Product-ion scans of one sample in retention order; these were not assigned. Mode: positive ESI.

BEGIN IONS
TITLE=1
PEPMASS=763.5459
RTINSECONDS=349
184.0735 7
311.2578 7
577.5167 10
578.5211 90
597.4874 77
621.4820 3
622.4881 49
705.5796 12
706.5429 4
720.5342 3
738.5234 100
END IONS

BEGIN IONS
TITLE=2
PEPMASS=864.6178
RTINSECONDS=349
184.0730 8
385.2740 6
520.5087 3
521.5118 4
522.5153 6
627.5305 20
651.5347 21
671.5030 95
763.5233 2
806.5695 41
812.5264 100
846.6234 12
END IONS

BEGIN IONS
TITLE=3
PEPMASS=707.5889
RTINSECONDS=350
86.0972 3
124.9992 6
184.0723 100
184.9600 5
185.0747 42
497.3405 3
524.4718 2
651.5342 10
698.5162 2
705.2890 13
END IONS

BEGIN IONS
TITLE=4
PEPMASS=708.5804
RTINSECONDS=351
124.9992 2
184.0729 100
185.0758 33
186.0773 12
706.2872 4
END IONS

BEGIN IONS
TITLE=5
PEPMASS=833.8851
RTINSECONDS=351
184.0733 23
649.5178 2
806.5710 100
END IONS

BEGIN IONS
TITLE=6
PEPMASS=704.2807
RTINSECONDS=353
184.0736 91
185.0763 16
341.3063 9
577.5154 5
627.5342 100
686.5669 3
END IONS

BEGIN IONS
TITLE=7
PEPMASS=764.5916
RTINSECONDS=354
184.0730 50
623.5003 23
706.5353 50
756.5530 100
END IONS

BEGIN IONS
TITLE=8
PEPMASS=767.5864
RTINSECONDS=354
184.0740 29
337.2766 5
577.5200 8
578.5220 69
579.5258 4
623.5023 57
626.5129 2
706.5347 100
750.5319 9
756.5556 78
764.5367 79
END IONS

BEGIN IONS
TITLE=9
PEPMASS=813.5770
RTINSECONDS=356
184.0733 2
341.3057 9
342.3094 9
627.5340 18
628.5364 100
732.5551 5
END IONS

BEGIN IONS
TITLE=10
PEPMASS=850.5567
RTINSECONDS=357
341.3053 10
342.3084 9
627.5341 11
628.5377 100
651.5338 18
763.4590 5
813.5466 24
850.5610 31
END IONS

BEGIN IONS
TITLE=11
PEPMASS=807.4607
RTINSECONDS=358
86.0975 3
124.9999 8
184.0724 100
184.8560 6
184.9616 5
185.0745 36
496.3369 2
497.3386 3
551.3303 2
569.3405 3
597.4875 2
624.5028 3
738.5131 3
804.9958 23
END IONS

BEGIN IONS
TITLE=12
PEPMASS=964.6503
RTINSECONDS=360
184.0726 11
207.9980 4
341.3055 4
627.5303 74
649.5178 12
812.5421 23
834.5115 30
834.5824 100
906.5941 29
964.6475 4
END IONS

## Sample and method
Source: Mus musculus
Run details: method: QTOF positive mode; genotype: ABCA1/ABCG1 double knockout, macrophage specific (LysM Cre); material: retinal tissue; time: 1 year old; sex: female
Dataset: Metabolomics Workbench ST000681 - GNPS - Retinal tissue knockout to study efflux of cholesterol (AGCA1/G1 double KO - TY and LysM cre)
